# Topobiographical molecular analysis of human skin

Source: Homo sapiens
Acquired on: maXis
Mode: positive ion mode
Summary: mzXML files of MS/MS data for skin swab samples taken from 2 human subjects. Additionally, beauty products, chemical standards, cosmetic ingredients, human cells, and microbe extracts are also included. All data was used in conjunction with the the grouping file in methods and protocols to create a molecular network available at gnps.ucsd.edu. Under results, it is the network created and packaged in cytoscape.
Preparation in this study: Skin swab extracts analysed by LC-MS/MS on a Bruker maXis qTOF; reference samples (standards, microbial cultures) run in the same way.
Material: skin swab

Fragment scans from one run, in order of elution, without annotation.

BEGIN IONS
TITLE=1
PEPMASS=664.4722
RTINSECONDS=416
111.0691 3
124.0831 4
133.0868 4
163.0283 5
177.1409 3
190.1166 3
193.1054 3
213.1148 3
283.2617 4
289.2384 3
309.2772 10
310.2784 4
342.2397 3
505.9595 3
569.3094 3
589.3354 3
644.4992 3
650.7341 3
657.4205 3
660.5219 5
661.5182 5
664.4670 100
END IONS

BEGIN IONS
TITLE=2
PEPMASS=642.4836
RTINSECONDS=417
133.0851 50
175.0916 6
177.1091 21
221.1374 7
227.2335 5
255.2307 91
256.2342 24
257.2379 6
265.1668 9
271.2619 12
283.1768 8
309.1913 5
309.2763 28
310.2786 9
315.2895 10
327.2038 4
415.2399 5
459.2814 8
507.2911 5
625.4533 28
626.4580 13
642.4782 100
END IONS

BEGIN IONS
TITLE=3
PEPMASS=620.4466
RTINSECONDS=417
159.0797 4
163.0733 9
199.1247 4
232.1223 4
251.0775 4
255.1461 7
279.2267 4
287.1501 5
290.8467 4
309.2794 25
310.2827 7
327.1604 4
329.2206 4
344.1365 4
375.1963 5
393.2249 5
404.2295 4
437.2324 5
492.2571 4
612.0464 4
616.5060 6
620.4415 100
END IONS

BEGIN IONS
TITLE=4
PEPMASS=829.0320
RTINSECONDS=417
133.0861 10
155.0656 11
177.1079 10
210.1128 6
265.1367 7
309.2774 100
310.2794 29
311.2819 7
419.2285 6
482.2612 8
511.3435 10
525.2893 12
545.2928 8
613.4441 7
787.4723 7
795.6423 6
809.4979 7
818.0405 7
819.0384 9
826.5453 49
827.0446 51
827.4603 7
END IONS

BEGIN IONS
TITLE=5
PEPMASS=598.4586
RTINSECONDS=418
111.1142 5
125.1305 5
133.0846 35
177.1129 25
183.2119 8
221.1357 11
255.2308 100
256.2343 18
271.2625 7
272.2610 6
309.2759 23
310.2740 7
315.2828 10
387.3077 7
415.2510 13
416.2478 5
581.4260 21
582.4296 13
583.4427 7
584.4271 5
596.6650 6
598.4537 48
END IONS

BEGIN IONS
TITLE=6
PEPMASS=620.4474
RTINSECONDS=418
107.0640 20
137.0625 21
179.0033 25
187.0260 19
259.8380 25
273.1011 21
283.0167 22
309.2755 100
365.1496 19
525.2853 20
530.7309 22
556.3384 21
589.6923 20
596.6650 24
602.6534 22
605.3555 20
606.4566 25
607.6763 25
609.3029 19
611.7068 25
617.2976 22
617.4802 22
END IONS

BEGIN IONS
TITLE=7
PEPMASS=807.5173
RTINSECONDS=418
111.1173 6
133.0849 10
177.1122 10
241.0482 6
247.2413 8
255.2372 7
261.1292 10
309.2769 100
310.2809 33
349.1780 7
375.1982 9
437.2393 8
481.2585 13
525.3096 14
765.9633 7
766.4644 7
796.0195 10
804.5271 41
804.6437 9
805.0351 42
805.5431 29
807.5140 56
END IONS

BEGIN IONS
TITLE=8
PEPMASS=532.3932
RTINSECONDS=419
107.9649 11
112.9925 11
119.0872 12
141.1119 12
147.1045 11
195.1719 12
228.1321 12
232.1283 11
233.0653 11
249.9605 10
256.2357 12
273.1768 10
282.1279 11
310.2914 11
327.1065 14
371.2181 12
396.6585 16
403.2349 10
435.3872 10
525.9921 12
530.3574 14
532.3876 100
END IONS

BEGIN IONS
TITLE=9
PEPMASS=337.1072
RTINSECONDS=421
281.0069 100
END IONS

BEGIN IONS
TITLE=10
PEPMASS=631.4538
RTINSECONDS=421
124.0796 7
133.0849 15
156.1766 6
177.1126 13
261.1054 8
271.2216 5
309.2779 12
366.1570 5
409.1249 10
473.8957 7
507.2029 6
508.2043 8
540.4714 6
551.2967 8
559.6257 5
580.3486 6
622.9290 8
623.4423 13
623.9327 6
625.9154 11
629.2351 39
631.4457 100
END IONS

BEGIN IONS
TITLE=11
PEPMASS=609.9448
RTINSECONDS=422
133.0855 11
146.0861 8
177.1141 13
208.1345 8
224.1495 8
261.2209 8
267.7847 8
289.1332 8
309.2793 11
323.1662 8
379.2293 8
526.4319 16
527.4261 20
531.3834 60
532.3933 17
533.3883 10
599.3679 8
600.9190 26
601.4222 12
603.4265 8
603.9254 11
609.9374 100
END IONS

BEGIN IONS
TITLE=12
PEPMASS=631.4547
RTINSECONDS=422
113.1319 13
124.0775 13
133.0905 12
175.1249 11
177.1090 11
178.1138 12
221.1310 14
235.0238 11
261.1067 37
329.2996 12
365.1532 12
409.1255 41
410.1104 11
413.7299 14
498.8244 11
553.4241 12
575.3971 11
582.8945 12
628.3044 16
629.2365 74
629.4377 14
631.4509 100
END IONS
